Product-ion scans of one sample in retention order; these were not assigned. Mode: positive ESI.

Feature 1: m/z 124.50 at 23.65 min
m_z <- c(60.046, 65.037, 72.079, 77.041, 93.056, 100.076, 106.061, 107.072, 108.083, 109.013, 114.088, 120.078, 121.073, 122.097)
height <- c(30, 32, 51, 28, 100, 35, 29, 37, 37, 60, 30, 47, 31, 51)

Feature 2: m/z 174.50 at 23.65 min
m_z <- c(57.068, 73.064, 102.089, 107.052, 117.088, 128.065, 132.083, 135.110, 149.025, 158.093, 158.153, 159.156, 170.093, 172.096)
height <- c(8, 8, 10, 7, 20, 11, 12, 11, 19, 18, 100, 20, 9, 13)

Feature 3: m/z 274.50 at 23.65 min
m_z <- c(67.052, 71.088, 95.087, 109.066, 123.119, 147.125, 149.023, 243.209)
height <- c(8, 4, 10, 5, 17, 18, 100, 15)

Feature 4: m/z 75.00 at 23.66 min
m_z <- c(52.029, 53.035, 55.053, 58.029, 59.056, 60.044, 61.040, 61.050, 73.065)
height <- c(5, 2, 9, 11, 33, 100, 15, 13, 5)

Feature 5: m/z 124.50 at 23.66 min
m_z <- c(60.043, 65.038, 72.079, 73.063, 77.038, 100.073, 106.061, 107.070, 108.076, 109.012, 109.066, 114.100, 121.077, 122.095)
height <- c(70, 52, 67, 32, 43, 26, 31, 54, 86, 43, 47, 32, 33, 100)

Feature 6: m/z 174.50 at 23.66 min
m_z <- c(57.070, 65.042, 96.086, 102.093, 112.079, 117.064, 119.083, 135.100, 135.126, 149.026, 151.083, 158.156, 159.160, 172.105)
height <- c(27, 12, 20, 21, 11, 22, 22, 33, 18, 19, 12, 100, 19, 27)

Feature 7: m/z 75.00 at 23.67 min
m_z <- c(52.030, 53.038, 58.027, 59.052, 60.044, 61.032, 69.044, 70.069, 72.043, 72.076)
height <- c(3, 16, 14, 26, 100, 15, 10, 14, 4, 16)

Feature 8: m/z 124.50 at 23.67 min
m_z <- c(65.039, 67.054, 72.083, 77.039, 79.055, 93.058, 100.077, 108.083, 109.010, 109.070, 110.061, 118.061, 121.095, 122.096)
height <- c(25, 25, 44, 18, 21, 35, 31, 46, 27, 48, 22, 33, 28, 100)

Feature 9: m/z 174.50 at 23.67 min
m_z <- c(57.064, 67.056, 73.065, 93.071, 95.088, 96.084, 102.091, 135.121, 149.027, 152.143, 158.090, 158.156, 159.158)
height <- c(3, 6, 17, 19, 12, 15, 20, 28, 34, 19, 8, 100, 20)

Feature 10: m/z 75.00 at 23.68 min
m_z <- c(53.037, 58.057, 59.059, 60.044, 61.041, 65.039, 69.045, 70.063, 72.079)
height <- c(5, 6, 35, 100, 6, 3, 16, 12, 6)

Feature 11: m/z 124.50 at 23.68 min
m_z <- c(60.046, 70.065, 72.081, 74.062, 79.053, 93.059, 106.064, 107.073, 108.085, 109.014, 110.067, 117.138, 118.064, 122.097)
height <- c(21, 14, 100, 13, 15, 30, 23, 15, 49, 25, 26, 10, 10, 59)

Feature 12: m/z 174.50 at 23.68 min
m_z <- c(59.048, 67.050, 73.063, 89.055, 102.095, 133.091, 135.091, 144.076, 158.150, 162.126, 172.102)
height <- c(5, 15, 16, 11, 40, 7, 28, 15, 100, 15, 8)

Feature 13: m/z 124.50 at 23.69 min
m_z <- c(55.056, 60.043, 65.039, 72.081, 73.066, 77.038, 91.058, 106.068, 108.078, 109.010, 109.079, 110.064, 114.088, 122.096)
height <- c(32, 42, 29, 34, 28, 44, 52, 33, 37, 45, 30, 38, 31, 100)

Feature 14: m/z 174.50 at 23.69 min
m_z <- c(59.049, 79.054, 81.076, 102.093, 109.073, 149.023, 150.126, 151.119, 158.154, 159.155, 163.120, 167.160, 170.097, 172.104)
height <- c(5, 8, 8, 7, 9, 18, 14, 8, 100, 19, 6, 12, 34, 16)

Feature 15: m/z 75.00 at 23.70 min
m_z <- c(51.019, 56.052, 60.044, 69.040, 70.069, 72.079)
height <- c(8, 18, 100, 4, 5, 14)

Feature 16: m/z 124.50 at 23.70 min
m_z <- c(66.036, 72.078, 73.062, 77.040, 93.055, 103.056, 106.061, 108.076, 109.010, 110.061, 114.066, 120.048, 122.075, 122.097)
height <- c(54, 100, 57, 73, 73, 68, 78, 79, 88, 53, 54, 55, 55, 93)

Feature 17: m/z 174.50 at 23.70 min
m_z <- c(57.071, 81.069, 93.068, 102.091, 117.053, 121.031, 135.117, 149.025, 152.144, 158.151, 159.091, 159.157, 172.095)
height <- c(4, 9, 7, 5, 11, 4, 12, 13, 13, 100, 18, 13, 5)

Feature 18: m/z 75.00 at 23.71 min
m_z <- c(53.036, 58.028, 59.047, 59.060, 60.044, 61.041)
height <- c(27, 4, 8, 6, 100, 20)

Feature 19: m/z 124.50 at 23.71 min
m_z <- c(60.043, 61.047, 65.036, 73.061, 80.050, 81.067, 93.048, 108.077, 109.012, 109.066, 109.090, 116.048, 120.077, 122.093)
height <- c(76, 31, 29, 44, 28, 28, 45, 49, 41, 24, 33, 34, 26, 100)

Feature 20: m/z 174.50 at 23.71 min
m_z <- c(83.047, 92.022, 95.055, 110.059, 117.058, 118.056, 120.073, 132.084, 143.068, 149.017, 157.083, 158.153, 159.159, 170.092)
height <- c(10, 13, 10, 11, 15, 15, 19, 10, 8, 9, 13, 100, 31, 14)

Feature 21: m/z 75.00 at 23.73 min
m_z <- c(51.023, 53.040, 56.049, 59.046, 59.060, 60.045, 69.046, 70.064)
height <- c(6, 7, 3, 3, 15, 100, 15, 26)

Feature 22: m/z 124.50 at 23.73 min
m_z <- c(59.052, 65.039, 72.080, 73.065, 77.039, 79.054, 81.071, 89.059, 93.059, 106.069, 108.085, 109.078, 120.081, 122.096)
height <- c(27, 21, 24, 44, 17, 23, 20, 18, 49, 10, 100, 7, 21, 57)

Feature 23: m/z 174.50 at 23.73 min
m_z <- c(57.071, 65.039, 82.067, 102.091, 115.048, 117.088, 149.021, 157.095, 158.097, 158.157, 159.167, 164.144)
height <- c(5, 5, 8, 26, 10, 7, 11, 8, 8, 100, 4, 4)

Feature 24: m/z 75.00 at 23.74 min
m_z <- c(51.021, 53.037, 60.043, 61.043, 72.045, 72.078)
height <- c(42, 6, 100, 36, 20, 13)

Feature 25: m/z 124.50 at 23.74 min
m_z <- c(51.026, 53.043, 60.047, 65.040, 72.082, 73.063, 78.040, 93.075, 100.079, 102.091, 106.063, 108.044, 108.082, 109.077)
height <- c(32, 33, 70, 33, 34, 39, 54, 29, 45, 41, 62, 32, 100, 85)

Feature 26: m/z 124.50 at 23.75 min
m_z <- c(60.046, 67.055, 70.067, 72.084, 73.065, 77.040, 80.051, 92.049, 103.057, 106.067, 108.083, 109.011, 120.078, 122.101)
height <- c(56, 53, 30, 62, 48, 60, 36, 31, 65, 100, 76, 34, 44, 85)

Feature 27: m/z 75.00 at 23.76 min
m_z <- c(53.039, 58.026, 59.055, 60.044, 65.039, 69.046)
height <- c(7, 6, 7, 100, 5, 8)

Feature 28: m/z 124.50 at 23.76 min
m_z <- c(60.045, 65.038, 72.080, 73.064, 78.037, 89.063, 93.060, 100.080, 107.071, 108.080, 109.019, 114.091, 121.086, 122.095)
height <- c(46, 39, 100, 46, 71, 40, 51, 32, 44, 61, 33, 86, 70, 83)

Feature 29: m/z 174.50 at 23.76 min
m_z <- c(94.065, 102.089, 119.090, 137.067, 149.019, 151.120, 152.138, 156.051, 157.115, 158.149, 161.106, 164.145, 171.090, 172.097)
height <- c(7, 7, 16, 25, 13, 13, 24, 13, 13, 100, 62, 14, 9, 24)

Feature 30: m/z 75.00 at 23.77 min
m_z <- c(51.024, 59.053, 60.045, 61.037, 64.002)
height <- c(4, 31, 100, 5, 9)

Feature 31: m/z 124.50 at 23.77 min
m_z <- c(60.044, 61.037, 67.042, 72.077, 73.062, 77.034, 89.059, 93.061, 100.075, 106.061, 108.082, 113.098, 114.092, 122.091)
height <- c(75, 7, 11, 22, 83, 31, 8, 34, 79, 49, 100, 37, 42, 58)

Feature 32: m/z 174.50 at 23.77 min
m_z <- c(65.040, 73.063, 102.086, 135.104, 152.147, 156.081, 158.106, 158.153, 162.121)
height <- c(3, 3, 18, 20, 9, 9, 9, 100, 4)

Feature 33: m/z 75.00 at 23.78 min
m_z <- c(50.016, 51.022, 52.029, 53.037, 59.060, 60.044, 61.043, 69.040, 70.066)
height <- c(12, 8, 8, 4, 37, 100, 9, 14, 19)

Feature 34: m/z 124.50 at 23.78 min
m_z <- c(60.044, 62.929, 65.040, 72.080, 73.064, 79.055, 93.059, 95.034, 103.067, 106.071, 108.079, 109.012, 109.077, 122.097)
height <- c(25, 23, 16, 100, 59, 26, 19, 19, 26, 30, 75, 27, 31, 54)

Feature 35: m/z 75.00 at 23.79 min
m_z <- c(56.049, 59.050, 60.043, 63.997, 69.040, 70.063, 72.085)
height <- c(3, 10, 100, 7, 3, 3, 14)

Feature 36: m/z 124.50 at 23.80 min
m_z <- c(53.046, 60.045, 72.080, 79.054, 91.056, 93.055, 100.077, 106.065, 108.082, 109.017, 109.075, 120.045, 122.076, 122.100)
height <- c(10, 54, 35, 12, 20, 40, 7, 68, 69, 36, 7, 11, 8, 100)

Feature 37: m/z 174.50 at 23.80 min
m_z <- c(102.091, 107.072, 123.075, 130.080, 133.061, 149.028, 158.098, 158.156, 159.153, 163.122, 165.031, 172.176)
height <- c(19, 10, 21, 7, 7, 15, 12, 100, 12, 18, 8, 25)

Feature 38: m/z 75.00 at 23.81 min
m_z <- c(59.059, 60.044, 61.039, 63.998, 72.080)
height <- c(22, 100, 19, 5, 16)

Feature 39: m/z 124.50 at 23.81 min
m_z <- c(65.039, 69.039, 72.082, 73.066, 79.055, 91.057, 108.082, 109.078, 114.093, 117.134, 118.061, 120.089, 121.090, 122.096)
height <- c(38, 49, 100, 60, 31, 33, 37, 98, 75, 51, 38, 38, 39, 52)

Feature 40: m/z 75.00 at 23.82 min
m_z <- c(56.053, 58.031, 59.060, 60.045)
height <- c(5, 11, 71, 100)

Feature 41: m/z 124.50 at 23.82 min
m_z <- c(56.050, 60.044, 72.083, 73.065, 79.053, 91.057, 93.052, 106.074, 107.074, 108.079, 109.010, 110.081, 118.061, 122.095)
height <- c(13, 35, 38, 35, 24, 34, 52, 19, 56, 28, 9, 71, 10, 100)

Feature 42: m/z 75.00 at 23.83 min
m_z <- c(51.024, 56.049, 59.060, 60.044, 61.042, 72.080)
height <- c(6, 17, 36, 100, 18, 13)

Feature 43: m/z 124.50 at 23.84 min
m_z <- c(55.052, 59.046, 60.042, 65.037, 72.080, 77.037, 79.055, 100.072, 106.068, 109.002, 115.050, 120.078, 121.084, 122.093)
height <- c(42, 50, 100, 52, 49, 38, 38, 79, 73, 30, 31, 31, 94, 79)

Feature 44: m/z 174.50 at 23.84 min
m_z <- c(55.054, 57.071, 73.069, 91.063, 102.080, 117.088, 135.103, 149.114, 157.067, 158.157, 159.158, 161.108, 169.086, 170.089)
height <- c(7, 6, 3, 5, 5, 5, 17, 12, 6, 100, 9, 3, 19, 10)

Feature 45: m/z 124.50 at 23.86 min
m_z <- c(60.049, 66.047, 67.038, 72.047, 72.083, 73.067, 80.048, 81.057, 93.062, 106.071, 107.062, 108.081, 109.073, 122.095)
height <- c(53, 49, 25, 26, 26, 52, 40, 88, 88, 55, 62, 79, 63, 100)

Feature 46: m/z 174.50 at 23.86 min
m_z <- c(57.072, 102.094, 150.133, 151.133, 152.147, 156.081, 158.154, 172.100)
height <- c(5, 13, 32, 24, 16, 16, 100, 34)

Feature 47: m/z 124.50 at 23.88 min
m_z <- c(58.067, 60.046, 72.082, 73.067, 77.040, 84.073, 96.040, 100.077, 102.093, 105.049, 107.070, 108.082, 114.091, 122.100)
height <- c(11, 39, 77, 34, 35, 18, 39, 30, 15, 20, 41, 83, 21, 100)

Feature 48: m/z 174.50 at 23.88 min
m_z <- c(56.051, 69.066, 81.072, 96.080, 102.095, 130.066, 149.022, 158.153, 159.160)
height <- c(8, 3, 3, 10, 17, 12, 6, 100, 7)

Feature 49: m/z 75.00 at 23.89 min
m_z <- c(60.045, 61.047, 70.067)
height <- c(100, 22, 5)

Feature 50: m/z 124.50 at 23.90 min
m_z <- c(60.043, 72.079, 73.066, 80.050, 91.053, 93.055, 106.065, 108.079, 109.011, 111.084, 114.090, 120.078, 121.081, 122.090)
height <- c(20, 44, 50, 11, 37, 25, 40, 81, 67, 41, 14, 56, 56, 100)

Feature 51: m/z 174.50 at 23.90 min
m_z <- c(57.070, 59.048, 102.086, 130.067, 135.108, 152.138, 158.154, 170.093)
height <- c(12, 5, 29, 14, 15, 23, 100, 8)

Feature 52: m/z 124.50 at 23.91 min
m_z <- c(60.046, 65.039, 67.048, 72.079, 73.062, 77.040, 78.032, 79.055, 106.064, 107.069, 108.081, 109.076, 114.085, 122.095)
height <- c(17, 12, 18, 29, 13, 26, 7, 7, 23, 31, 55, 23, 16, 100)

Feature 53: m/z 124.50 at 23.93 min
m_z <- c(58.032, 60.046, 65.039, 72.083, 86.062, 93.060, 100.077, 106.065, 107.069, 109.009, 109.079, 122.096)
height <- c(8, 23, 36, 77, 9, 19, 10, 21, 36, 52, 21, 100)

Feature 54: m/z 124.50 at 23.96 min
m_z <- c(65.038, 66.048, 68.974, 72.082, 73.065, 78.039, 82.065, 106.060, 107.065, 109.009, 109.070, 122.093)
height <- c(10, 4, 4, 22, 6, 17, 9, 15, 10, 7, 10, 100)

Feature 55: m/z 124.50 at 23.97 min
m_z <- c(59.048, 60.042, 65.037, 67.044, 71.054, 72.080, 77.036, 91.054, 106.063, 108.080, 109.009, 109.068, 120.082, 122.096)
height <- c(27, 37, 24, 29, 30, 100, 31, 17, 79, 98, 43, 85, 38, 20)

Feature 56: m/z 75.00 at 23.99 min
m_z <- c(53.037, 60.044, 61.040, 70.063)
height <- c(18, 100, 29, 8)

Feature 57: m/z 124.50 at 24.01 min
m_z <- c(57.057, 60.047, 67.052, 73.067, 92.049, 106.063, 107.078, 122.057, 122.098)
height <- c(18, 51, 100, 63, 31, 75, 17, 71, 71)

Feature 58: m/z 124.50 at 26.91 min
m_z <- c(51.023, 60.043, 65.040, 66.050, 73.063, 77.039, 80.054, 81.073, 86.067, 106.063, 107.050, 107.075, 108.079, 122.097)
height <- c(46, 50, 21, 26, 9, 9, 19, 67, 30, 83, 44, 11, 72, 100)

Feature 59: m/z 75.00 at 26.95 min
m_z <- c(50.014, 60.043, 61.036, 70.067)
height <- c(12, 100, 9, 22)

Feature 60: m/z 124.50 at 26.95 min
m_z <- c(60.044, 70.063, 72.039, 73.061, 77.040, 78.038, 81.049, 107.049, 107.063, 109.010, 110.059, 119.088, 121.095, 122.095)
height <- c(48, 43, 19, 48, 85, 30, 30, 23, 35, 18, 18, 37, 25, 100)

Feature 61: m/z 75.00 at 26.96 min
m_z <- c(51.022, 53.038, 55.057, 56.050, 59.059, 60.045, 60.085, 61.045, 65.042, 67.043, 69.045, 72.084)
height <- c(3, 5, 4, 10, 15, 100, 9, 18, 5, 5, 12, 8)

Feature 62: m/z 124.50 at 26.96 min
m_z <- c(60.046, 65.039, 72.081, 73.067, 77.038, 92.052, 93.056, 106.067, 107.076, 108.080, 109.014, 117.061, 121.081, 122.097)
height <- c(43, 27, 100, 30, 41, 21, 27, 29, 36, 75, 29, 20, 38, 79)

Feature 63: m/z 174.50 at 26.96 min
m_z <- c(57.073, 102.092, 121.081, 128.065, 149.024, 151.129, 158.089, 158.153, 159.158, 161.111, 162.129, 163.121, 170.102, 172.102)
height <- c(17, 19, 17, 11, 15, 12, 13, 100, 16, 16, 47, 33, 21, 20)

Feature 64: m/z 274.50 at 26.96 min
m_z <- c(67.052, 95.086, 105.046, 107.086, 133.100, 141.075, 149.020, 150.025, 151.028, 233.104, 233.199, 251.188, 256.301, 263.232)
height <- c(7, 12, 8, 8, 8, 9, 100, 15, 7, 9, 18, 16, 29, 19)

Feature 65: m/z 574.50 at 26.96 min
m_z <- c(279.223, 543.471, 551.459, 555.452, 557.357, 557.439, 557.472, 558.465, 559.467, 560.474, 561.484, 562.477, 571.421, 572.424)
height <- c(13, 11, 13, 12, 10, 14, 10, 19, 100, 25, 37, 30, 9, 10)

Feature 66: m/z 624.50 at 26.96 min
m_z <- c(339.249, 602.482, 609.444, 610.178, 611.158, 612.186, 613.417, 614.429, 615.449, 617.466, 618.491, 619.489, 620.491, 621.484)
height <- c(17, 10, 11, 20, 13, 10, 26, 11, 41, 60, 23, 100, 36, 15)

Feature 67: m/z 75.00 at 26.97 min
m_z <- c(53.003, 53.039, 55.054, 56.049, 58.031, 59.049, 59.866, 60.044, 61.038, 65.038, 69.044, 70.064, 72.080, 73.065)
height <- c(2, 6, 2, 5, 3, 45, 8, 100, 43, 4, 27, 23, 3, 2)

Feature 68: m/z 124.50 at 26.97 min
m_z <- c(58.066, 65.039, 77.038, 80.049, 81.059, 91.054, 93.054, 106.065, 107.063, 108.073, 109.010, 118.087, 121.094, 122.094)
height <- c(37, 34, 32, 59, 30, 31, 42, 30, 57, 58, 34, 55, 55, 100)

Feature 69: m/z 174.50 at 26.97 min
m_z <- c(102.092, 105.072, 133.068, 135.094, 149.023, 158.100, 158.154, 159.155, 162.125, 163.124, 164.141, 170.095, 171.104, 172.106)
height <- c(17, 11, 14, 26, 17, 16, 100, 13, 38, 16, 11, 19, 11, 12)

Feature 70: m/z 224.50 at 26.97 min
m_z <- c(67.055, 81.072, 93.069, 95.086, 121.102, 133.102, 135.117, 145.098, 149.023, 173.115, 205.159, 207.171, 219.179, 220.181)
height <- c(55, 98, 77, 54, 73, 46, 55, 49, 100, 43, 88, 61, 50, 54)

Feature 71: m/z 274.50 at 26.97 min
m_z <- c(67.054, 69.070, 81.070, 95.085, 109.101, 121.102, 123.117, 135.116, 137.132, 149.023, 245.227, 251.200, 256.300, 263.237)
height <- c(41, 24, 52, 51, 23, 28, 31, 26, 24, 100, 54, 23, 26, 70)

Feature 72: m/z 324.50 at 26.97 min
m_z <- c(81.070, 97.101, 133.097, 135.117, 245.229, 263.239, 264.240, 279.235, 281.248, 282.253, 299.260, 301.141, 305.162, 312.360)
height <- c(17, 19, 15, 14, 28, 39, 24, 46, 100, 53, 17, 41, 18, 18)

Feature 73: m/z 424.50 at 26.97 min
m_z <- c(165.092, 227.052, 384.080, 399.332, 401.343, 403.359, 404.358, 405.372, 406.378, 407.316, 415.357, 417.357, 419.361, 421.352)
height <- c(21, 19, 54, 21, 28, 56, 23, 100, 30, 20, 43, 36, 59, 27)

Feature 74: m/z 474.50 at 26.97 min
m_z <- c(341.020, 415.358, 433.365, 441.368, 443.385, 451.375, 457.362, 459.377, 461.383, 463.380, 465.371, 467.362, 469.402, 471.421)
height <- c(29, 28, 35, 44, 53, 36, 40, 85, 100, 67, 50, 80, 99, 83)

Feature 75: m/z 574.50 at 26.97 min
m_z <- c(279.233, 391.357, 533.456, 541.462, 551.466, 557.454, 558.460, 559.470, 560.474, 561.482, 562.489, 563.425, 569.421, 571.435)
height <- c(40, 15, 27, 19, 22, 57, 26, 100, 59, 66, 35, 32, 30, 21)

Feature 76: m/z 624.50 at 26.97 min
m_z <- c(281.250, 317.270, 339.251, 577.485, 601.480, 607.437, 613.431, 615.451, 616.459, 617.473, 618.480, 619.489, 620.496, 621.502)
height <- c(23, 11, 14, 13, 17, 18, 22, 43, 19, 88, 42, 100, 84, 20)

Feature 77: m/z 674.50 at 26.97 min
m_z <- c(651.457, 652.461, 653.468, 654.468, 655.442, 657.451, 658.447, 659.453, 661.483, 663.468, 664.459, 665.496, 671.449, 672.443)
height <- c(72, 34, 73, 59, 70, 100, 52, 53, 61, 66, 33, 31, 52, 32)

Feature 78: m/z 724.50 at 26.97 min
m_z <- c(184.073, 309.277, 701.553, 703.573, 704.574, 705.509, 708.541, 710.562, 711.516, 713.542, 715.528, 716.518, 717.515, 721.529)
height <- c(80, 31, 44, 100, 68, 28, 24, 24, 22, 31, 37, 25, 41, 33)

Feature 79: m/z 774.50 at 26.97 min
m_z <- c(184.073, 751.602, 753.555, 754.540, 755.549, 756.531, 757.359, 757.542, 758.570, 759.574, 760.565, 761.563, 767.538, 769.553)
height <- c(44, 12, 12, 13, 15, 13, 19, 16, 100, 56, 30, 23, 14, 12)

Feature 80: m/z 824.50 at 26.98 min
m_z <- c(800.589, 801.573, 803.568, 804.555, 805.570, 806.572, 807.571, 808.578, 809.574, 811.565, 813.544, 817.588, 820.528, 821.558)
height <- c(51, 88, 82, 67, 50, 72, 94, 100, 78, 61, 55, 55, 58, 64)

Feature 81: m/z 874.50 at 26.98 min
m_z <- c(309.281, 627.538, 855.562, 856.587, 857.571, 858.569, 859.568, 860.585, 861.594, 862.591, 869.621, 870.619, 872.564, 874.494)
height <- c(44, 35, 56, 60, 100, 53, 73, 38, 31, 44, 33, 35, 36, 34)

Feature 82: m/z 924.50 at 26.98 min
m_z <- c(309.278, 627.533, 900.588, 901.543, 902.566, 905.528, 909.547, 910.551, 911.550, 913.622, 914.129, 914.635, 915.634, 921.472)
height <- c(63, 53, 34, 76, 50, 29, 100, 69, 45, 56, 33, 59, 44, 33)

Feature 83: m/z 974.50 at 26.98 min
m_z <- c(309.276, 956.616, 957.651, 958.155, 958.663, 959.163, 959.659, 963.477, 967.647, 968.145, 968.616, 969.142, 969.638, 970.138)
height <- c(72, 33, 100, 57, 85, 66, 52, 31, 37, 36, 32, 33, 32, 34)

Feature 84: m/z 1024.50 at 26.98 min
m_z <- c(309.276, 1001.681, 1002.181, 1002.678, 1003.190, 1003.687, 1004.178, 1004.655, 1006.635, 1007.642, 1012.654, 1013.151, 1013.669, 1015.690)
height <- c(77, 100, 100, 89, 77, 49, 41, 46, 64, 39, 53, 46, 46, 41)

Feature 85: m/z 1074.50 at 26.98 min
m_z <- c(309.281, 1056.189, 1056.679, 1057.188, 1057.684, 1059.671, 1062.647, 1065.675, 1067.728, 1068.222, 1068.716, 1069.238, 1069.727, 1070.713)
height <- c(43, 38, 34, 49, 45, 46, 41, 33, 94, 100, 85, 50, 36, 42)

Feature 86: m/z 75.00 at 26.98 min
m_z <- c(51.025, 53.002, 53.039, 55.053, 56.051, 58.066, 59.053, 60.044, 60.082, 61.040, 67.052, 69.045, 70.047, 70.066)
height <- c(5, 9, 5, 6, 4, 5, 72, 35, 7, 38, 4, 100, 6, 29)

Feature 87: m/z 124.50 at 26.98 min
m_z <- c(58.066, 59.073, 70.066, 77.039, 80.051, 81.057, 93.059, 107.062, 108.071, 109.077, 111.091, 118.087, 121.102, 122.091)
height <- c(81, 25, 19, 16, 48, 23, 16, 25, 35, 29, 19, 100, 17, 42)

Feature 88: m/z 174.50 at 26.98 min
m_z <- c(91.053, 120.079, 121.078, 133.068, 135.044, 135.092, 149.023, 158.099, 158.154, 159.090, 161.102, 162.115, 163.124, 164.119)
height <- c(25, 40, 32, 31, 28, 94, 37, 27, 100, 24, 28, 84, 24, 27)

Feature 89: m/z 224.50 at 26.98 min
m_z <- c(67.054, 79.054, 81.069, 91.053, 93.070, 95.085, 107.085, 121.101, 135.117, 145.100, 149.024, 163.147, 205.160, 219.176)
height <- c(73, 33, 74, 48, 75, 68, 41, 55, 34, 34, 55, 41, 100, 33)

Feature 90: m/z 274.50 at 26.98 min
m_z <- c(67.054, 69.069, 81.070, 83.085, 95.085, 97.100, 109.100, 121.101, 123.117, 133.102, 147.117, 149.024, 245.227, 263.237)
height <- c(52, 36, 68, 32, 72, 31, 39, 32, 35, 30, 31, 100, 54, 72)

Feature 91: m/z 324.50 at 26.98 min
m_z <- c(69.069, 81.068, 95.085, 97.100, 133.102, 155.142, 165.126, 245.226, 263.237, 279.230, 281.248, 282.250, 299.257, 301.132)
height <- c(19, 21, 31, 19, 17, 16, 16, 33, 57, 23, 100, 37, 15, 17)

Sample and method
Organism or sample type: Homo sapiens
Acquired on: TripleTOF 5600+
Clinical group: NASH with hepatocellular carcinoma
Material: serum
Method: SWATH positive mode
Title: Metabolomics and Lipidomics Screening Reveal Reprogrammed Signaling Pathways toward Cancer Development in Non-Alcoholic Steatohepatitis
